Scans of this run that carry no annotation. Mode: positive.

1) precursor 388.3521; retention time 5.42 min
388.3492 → 100;
284.2934 → 73;
267.2669 → 39;
371.3147 → 21;
344.3115 → 10;
371.2256 → 8;
129.0544 → 7;
353.2585 → 7;
259.1855 → 4;
71.0863 → 4;
344.3311 → 4;
241.1811 → 3;
328.0828 → 3;
123.1163 → 2;
57.0736 → 2;
101.0648 → 2

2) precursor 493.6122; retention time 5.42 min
102.1279 → 100;
103.1314 → 25;
420.3900 → 11;
476.3039 → 9;
430.3748 → 9;
420.2351 → 7;
88.1134 → 3;
491.9157 → 3;
448.3516 → 3

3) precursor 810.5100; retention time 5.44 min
810.5181 → 100;
625.5168 → 71;
669.4844 → 43;
341.3036 → 4;
792.5392 → 3;
385.2735 → 3;
695.4979 → 2

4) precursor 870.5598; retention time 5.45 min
870.5587 → 100;
811.4866 → 21;
687.4937 → 12;
810.4968 → 1;
519.4901 → 1;
184.0712 → 1;
836.6235 → 1;
852.6221 → 1;
520.4988 → 1;
518.4561 → 1;
812.5101 → 1;
649.5333 → 1

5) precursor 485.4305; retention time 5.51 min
485.4335 → 100;
59.0623 → 21;
467.3719 → 3;
59.0828 → 2;
467.3291 → 1

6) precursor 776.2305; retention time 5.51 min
776.2331 → 100;
371.0997 → 42;
355.0691 → 36;
741.1956 → 24;
184.0732 → 24;
503.1035 → 21;
429.0860 → 17;
281.0518 → 15;
341.0216 → 10;
519.1478 → 8;
223.0642 → 7;
445.1111 → 7;
267.0015 → 7;
445.1281 → 6;
297.0861 → 5;
593.4440 → 5;
389.1076 → 4;
496.3360 → 3;
593.4582 → 3;
717.4750 → 3;
207.0393 → 2;
743.5581 → 2

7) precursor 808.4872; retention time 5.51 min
790.5349 → 100;
649.5167 → 59;
667.4829 → 54;
774.5357 → 41;
765.4479 → 21;
732.4883 → 20;
383.2570 → 19;
184.0728 → 18;
623.5015 → 18;
392.2909 → 14;
399.2529 → 13;
633.5264 → 12;
307.3019 → 9;
692.4614 → 9;
341.3016 → 9;
772.5114 → 8;
791.5414 → 7;
381.2426 → 5;
522.2637 → 5;
489.4010 → 5;
609.4835 → 4;
772.5592 → 4

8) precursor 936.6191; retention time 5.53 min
878.5666 → 100;
751.5640 → 37;
184.0733 → 8

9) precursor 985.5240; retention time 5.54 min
985.5267 → 100;
900.5488 → 51;
841.4797 → 10;
717.4832 → 8

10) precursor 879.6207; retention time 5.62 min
184.0719 → 100;
185.0743 → 34;
876.7612 → 26;
124.9995 → 11;
569.3405 → 5;
184.9605 → 4;
86.0975 → 4;
568.3344 → 4;
551.3302 → 4

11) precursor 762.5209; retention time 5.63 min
762.5139 → 100;
577.5164 → 97;
621.4841 → 58;
184.0729 → 4

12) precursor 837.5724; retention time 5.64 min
696.5006 → 100;
695.4983 → 29;
652.5334 → 23;
698.2314 → 4;
386.2751 → 4;
385.2719 → 3

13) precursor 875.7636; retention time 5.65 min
855.5682 → 100;
854.5579 → 98;
503.1804 → 43;
184.0734 → 35;
788.4622 → 26;
788.4352 → 24;
504.1671 → 22;
832.4197 → 22;
504.1915 → 21;
690.6645 → 20;
857.5763 → 19;
546.2161 → 17;
503.2109 → 17;
367.1892 → 16;
652.5422 → 14;
832.4649 → 13;
547.2238 → 12;
787.4594 → 10;
368.1928 → 9;
546.2435 → 9;
854.6230 → 8;
788.5085 → 8

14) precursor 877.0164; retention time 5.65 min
877.0164 → 100;
503.1866 → 23;
651.5258 → 18;
184.0731 → 9;
874.4651 → 8;
550.3306 → 7;
875.4551 → 6;
367.1884 → 5;
504.1779 → 5;
551.3344 → 4;
695.5099 → 3;
792.5513 → 3;
875.4887 → 3;
787.4311 → 3;
858.5784 → 2;
831.4421 → 2;
792.5701 → 2;
693.4780 → 2;
691.3824 → 2;
696.5133 → 2;
712.3927 → 2;
652.5386 → 2

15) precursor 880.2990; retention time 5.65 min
184.0723 → 100;
185.0752 → 27;
877.7559 → 8;
186.0769 → 7;
124.9992 → 4

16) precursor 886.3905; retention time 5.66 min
869.3688 → 100;
701.5466 → 36;
886.3966 → 9;
751.2993 → 6

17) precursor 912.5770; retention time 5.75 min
854.5646 → 100;
912.5830 → 64;
727.5613 → 42;
184.0731 → 8

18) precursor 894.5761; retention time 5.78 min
894.5831 → 100;
836.5184 → 27;
695.5019 → 24;
876.5979 → 8;
184.0726 → 6;
860.6133 → 3;
834.5818 → 2;
877.5737 → 2;
834.4851 → 2;
627.5348 → 2;
651.5334 → 2;
624.5125 → 1;
652.5492 → 1;
747.4775 → 1;
837.5330 → 1;
835.4604 → 1

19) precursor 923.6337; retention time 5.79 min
923.6345 → 100;
836.5254 → 72;
533.4998 → 45;
695.4985 → 36;
651.5309 → 24;
532.4924 → 11;
865.5789 → 4;
531.4916 → 4;
887.5991 → 4;
696.5066 → 3;
652.5281 → 3;
865.5503 → 3;
906.5765 → 3;
824.5745 → 2

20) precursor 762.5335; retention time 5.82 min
621.4843 → 100;
577.5151 → 23;
704.5741 → 16;
184.0725 → 9

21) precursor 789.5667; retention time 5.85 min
648.5046 → 100;
604.5355 → 10;
647.5022 → 9

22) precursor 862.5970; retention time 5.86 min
677.5428 → 100;
804.5500 → 68;
721.5091 → 16;
184.0726 → 12;
844.6091 → 11;
627.5345 → 5;
819.4728 → 4;
520.5241 → 4;
651.5386 → 4;
802.5349 → 3

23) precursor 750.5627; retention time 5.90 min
750.5550 → 100;
609.4844 → 56;
184.0723 → 14

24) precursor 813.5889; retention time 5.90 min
628.5344 → 100;
672.5034 → 18;
627.5315 → 16;
341.3040 → 6;
342.3062 → 5

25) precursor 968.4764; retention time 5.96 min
968.4736 → 100;
869.3704 → 29;
673.5170 → 8;
814.5381 → 5;
671.5027 → 3;
812.5178 → 3;
881.5747 → 2;
100.1132 → 2;
950.6503 → 1;
950.6024 → 1;
184.0712 → 1

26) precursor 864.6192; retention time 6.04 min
723.5319 → 100;
806.5667 → 49;
184.0736 → 6;
385.2742 → 3

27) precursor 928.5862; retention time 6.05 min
928.5793 → 100;
745.5133 → 15;
869.5048 → 14;
723.5342 → 1;
925.6049 → 1

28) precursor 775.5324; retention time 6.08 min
580.5365 → 100;
623.4990 → 70;
717.5876 → 56;
184.0710 → 27;
478.3310 → 22;
634.5185 → 22;
390.2770 → 16;
419.2533 → 14;
647.4249 → 10;
771.3612 → 9;
685.4026 → 9;
661.4243 → 9;
647.3902 → 9;
580.5044 → 8;
523.4615 → 7;
623.5206 → 6;
327.2791 → 6;
540.2774 → 6;
386.2835 → 5;
383.2492 → 5;
717.6191 → 5;
477.3176 → 4

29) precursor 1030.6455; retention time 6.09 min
1030.6576 → 100;
695.4951 → 53;
836.5228 → 37;
828.5487 → 8;
828.5269 → 4;
986.5717 → 3;
653.5402 → 3;
652.5401 → 3;
807.5695 → 2;
623.5036 → 2

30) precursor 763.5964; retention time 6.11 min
763.5971 → 100;
622.4866 → 30;
184.0729 → 21;
578.5212 → 15;
623.5015 → 15;
705.5858 → 10;
185.0744 → 4;
563.5309 → 3;
621.4832 → 2;
651.5240 → 2;
705.5524 → 2;
577.5311 → 1;
746.5553 → 1;
524.3579 → 1;
579.5363 → 1;
545.5069 → 1;
705.6265 → 1

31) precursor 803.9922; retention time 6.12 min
184.0731 → 100;
413.2684 → 90;
783.5693 → 79;
784.5756 → 59;
782.5742 → 46;
662.5184 → 38;
803.9979 → 30;
628.5192 → 22;
368.1870 → 16;
662.5403 → 13;
723.5334 → 11;
414.2815 → 9;
782.5414 → 9;
733.5775 → 9;
745.5580 → 8;
185.0766 → 7;
745.5144 → 7;
730.6217 → 7;
550.3287 → 6;
503.1917 → 6;
769.4443 → 5;
744.4839 → 5

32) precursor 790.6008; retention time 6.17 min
649.5169 → 100;
732.5504 → 16

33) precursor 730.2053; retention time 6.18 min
184.0734 → 100;
185.0761 → 11;
712.5776 → 4

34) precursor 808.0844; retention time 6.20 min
184.0732 → 100;
185.0761 → 23;
124.9998 → 6;
804.9930 → 4

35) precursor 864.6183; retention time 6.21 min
806.5661 → 100;
723.5321 → 25;
184.0729 → 9;
679.5616 → 3

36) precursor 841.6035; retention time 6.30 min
700.5336 → 100;
656.5662 → 24;
783.5682 → 15;
699.5311 → 10

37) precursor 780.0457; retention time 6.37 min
758.5698 → 100;
759.5732 → 88;
184.0744 → 83;
760.5748 → 59;
597.4843 → 37;
721.4644 → 30;
721.5471 → 25;
732.5602 → 20;
721.4881 → 20;
624.5040 → 12;
638.5208 → 10;
185.0762 → 10;
760.5320 → 10;
733.5453 → 9;
638.5009 → 8;
580.5424 → 8;
755.5320 → 5;
575.5233 → 5;
478.3449 → 4;
146.9772 → 4;
575.5046 → 3

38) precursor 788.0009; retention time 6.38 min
782.5724 → 100;
184.0742 → 82;
647.4908 → 53;
603.5301 → 33;
392.2617 → 21;
788.0092 → 21;
185.0762 → 21;
783.6040 → 17;
625.5183 → 15;
783.5665 → 14;
758.5402 → 14;
649.5159 → 13;
647.5182 → 12;
599.5008 → 11;
393.2590 → 10;
759.5527 → 10;
186.0783 → 9;
646.5081 → 9;
720.5347 → 8;
742.5117 → 6;
782.5339 → 5;
187.0775 → 4

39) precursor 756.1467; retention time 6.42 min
184.0729 → 100;
599.5013 → 21;
732.5556 → 19;
754.5258 → 18;
573.4822 → 16;
600.5207 → 14;
696.4589 → 14;
697.4531 → 10;
572.4653 → 8;
696.4894 → 8;
146.9747 → 7;
615.5361 → 7;
551.4875 → 7;
731.5912 → 6;
614.5157 → 5;
570.5100 → 5;
753.5937 → 4;
728.4824 → 4;
697.4791 → 4;
599.5267 → 4

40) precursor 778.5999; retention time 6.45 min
637.5187 → 100;
720.5516 → 14;
184.0740 → 6

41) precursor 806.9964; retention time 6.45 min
184.0734 → 100;
125.0003 → 4

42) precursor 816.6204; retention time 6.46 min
675.5311 → 100;
758.5679 → 16

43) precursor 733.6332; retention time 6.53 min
184.0735 → 100;
185.0765 → 32;
186.0775 → 11;
715.5976 → 5;
125.0003 → 3

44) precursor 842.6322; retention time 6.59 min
784.5802 → 100;
701.5466 → 39;
184.0725 → 11;
657.5726 → 6

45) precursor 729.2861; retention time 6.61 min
184.0730 → 100;
711.5922 → 55;
548.5322 → 17;
549.5422 → 14;
264.2697 → 11;
710.6053 → 9;
265.2729 → 6;
549.5193 → 6;
549.5593 → 5;
531.5394 → 5;
710.5587 → 5;
588.5528 → 4;
706.5201 → 3;
722.5544 → 3

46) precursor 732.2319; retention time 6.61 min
184.0727 → 100;
185.0757 → 17;
714.5963 → 5;
124.9999 → 4;
730.2690 → 3

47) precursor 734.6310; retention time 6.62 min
184.0722 → 100;
732.2234 → 16;
124.9998 → 12;
496.3374 → 9;
184.8569 → 7;
185.0677 → 6;
184.9615 → 6;
478.3267 → 5;
185.1673 → 5;
86.0977 → 5;
551.4992 → 3;
166.0617 → 3

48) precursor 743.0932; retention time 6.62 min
734.5641 → 100;
184.0726 → 30;
602.5183 → 14;
601.5154 → 11;
735.5667 → 8

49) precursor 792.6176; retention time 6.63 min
651.5309 → 100;
734.5660 → 68;
184.0732 → 26

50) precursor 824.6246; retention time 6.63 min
766.5706 → 100;
184.0729 → 20;
737.5773 → 16;
725.5263 → 7;
764.4636 → 5;
736.5674 → 5

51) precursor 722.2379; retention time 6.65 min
184.0711 → 100;
185.0834 → 13;
364.2719 → 12;
580.5193 → 7;
185.0728 → 4;
124.9992 → 3

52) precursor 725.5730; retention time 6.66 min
362.2773 → 100;
361.2736 → 87;
364.2609 → 71;
584.5107 → 64;
365.2645 → 58;
485.2854 → 13;
707.5183 → 12;
484.2813 → 8;
266.2842 → 7;
203.1795 → 7;
583.5059 → 6;
279.2684 → 6;
267.2870 → 5;
280.2718 → 5;
269.2262 → 5;
723.2116 → 4;
270.2298 → 4;
204.1826 → 4;
439.3006 → 3;
438.2970 → 3

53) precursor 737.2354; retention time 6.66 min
184.0736 → 100;
185.0765 → 37;
186.0780 → 23;
125.0002 → 4;
735.2196 → 4

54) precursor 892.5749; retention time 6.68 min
834.5997 → 100;
751.5637 → 54;
184.0726 → 11;
832.5226 → 10;
761.5823 → 9;
778.5595 → 8;
832.5726 → 4;
734.5714 → 4;
568.5699 → 3

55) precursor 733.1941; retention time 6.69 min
184.0727 → 100;
185.0754 → 16;
714.5861 → 4;
186.0759 → 4;
125.0000 → 4

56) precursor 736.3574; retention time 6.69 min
184.0729 → 100;
185.0758 → 42;
186.0774 → 19;
734.2246 → 7;
125.0001 → 5

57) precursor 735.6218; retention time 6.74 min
184.0732 → 100;
185.0755 → 42;
733.2238 → 14;
125.0005 → 11;
497.3406 → 5;
184.9623 → 5;
86.0984 → 4;
496.3361 → 3

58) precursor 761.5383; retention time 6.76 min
184.0730 → 100;
185.0751 → 36;
759.1561 → 18;
125.0004 → 11;
184.9624 → 6;
184.8568 → 5;
86.0982 → 4;
497.3405 → 4

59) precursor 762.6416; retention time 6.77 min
184.0730 → 100;
185.0757 → 56;
186.0773 → 31;
760.1544 → 13;
125.0002 → 8

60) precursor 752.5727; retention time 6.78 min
611.5331 → 100;
362.2755 → 46;
391.2800 → 30;
363.2792 → 28;
361.2732 → 26;
390.2765 → 20;
392.2828 → 16;
388.2923 → 7;
610.5263 → 6;
389.2946 → 5;
734.5358 → 5;
485.2842 → 4;
387.2892 → 4;
486.2849 → 4;
609.5233 → 3

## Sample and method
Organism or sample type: Mus musculus
Material: retina
Health: diabetic
Genotype: db/db
Enos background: +/+
Project: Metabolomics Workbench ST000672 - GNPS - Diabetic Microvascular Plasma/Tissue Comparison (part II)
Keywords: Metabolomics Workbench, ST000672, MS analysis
